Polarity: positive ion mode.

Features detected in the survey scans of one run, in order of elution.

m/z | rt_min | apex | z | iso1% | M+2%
111.520 | 7.23 | 1.4e1 | - | - | -
161.967 | 7.23 | 9.1e0 | - | - | -
158.002 | 7.24 | 2.2e1 | - | - | -
281.050 | 7.24 | 1.1e1 | - | - | -
436.767 | 7.24 | 9.1e0 | - | - | -
112.519 | 7.26 | 1.0e1 | - | - | -
211.429 | 7.26 | 1.0e1 | - | - | -
147.939 | 7.28 | 2.1e1 | - | - | -
108.909 | 7.28 | 7.1e0 | - | - | -
124.959 | 7.29 | 1.6e1 | - | - | -
118.963 | 7.29 | 1.4e1 | - | - | -
208.938 | 7.29 | 9.2e0 | - | - | -
181.927 | 7.31 | 2.4e1 | - | - | -
183.923 | 7.31 | 1.9e1 | - | - | -
156.966 | 7.31 | 1.4e1 | - | - | -
133.930 | 7.31 | 7.1e0 | - | - | -
110.973 | 7.33 | 1.5e1 | - | - | -
223.060 | 7.33 | 6.7e0 | - | - | -
306.884 | 7.35 | 1.6e1 | - | - | -
155.966 | 7.35 | 1.0e1 | - | - | -
181.923 | 7.36 | 2.3e1 | - | - | -
102.964 | 7.36 | 1.4e1 | - | - | -
144.960 | 7.36 | 1.1e1 | - | - | -
301.846 | 7.38 | 1.1e1 | - | - | -
127.040 | 7.40 | 8.1e0 | - | - | -
241.885 | 7.41 | 2.2e1 | - | - | -
302.855 | 7.41 | 1.6e1 | - | - | -
226.172 | 7.41 | 1.4e1 | - | - | -
142.993 | 7.43 | 2.5e1 | - | - | -
179.990 | 7.43 | 6.1e0 | - | - | -
231.048 | 7.45 | 1.0e1 | - | - | -
159.965 | 7.46 | 2.2e1 | - | - | -
291.881 | 7.46 | 1.3e1 | - | - | -
236.944 | 7.46 | 1.2e1 | - | - | -
108.516 | 7.48 | 2.0e1 | - | - | -
142.964 | 7.48 | 1.8e1 | - | - | -
176.963 | 7.48 | 9.1e0 | - | - | -
127.966 | 7.48 | 6.1e0 | - | - | -
126.968 | 7.50 | 1.9e1 | - | - | -
293.888 | 7.50 | 1.0e1 | - | - | -
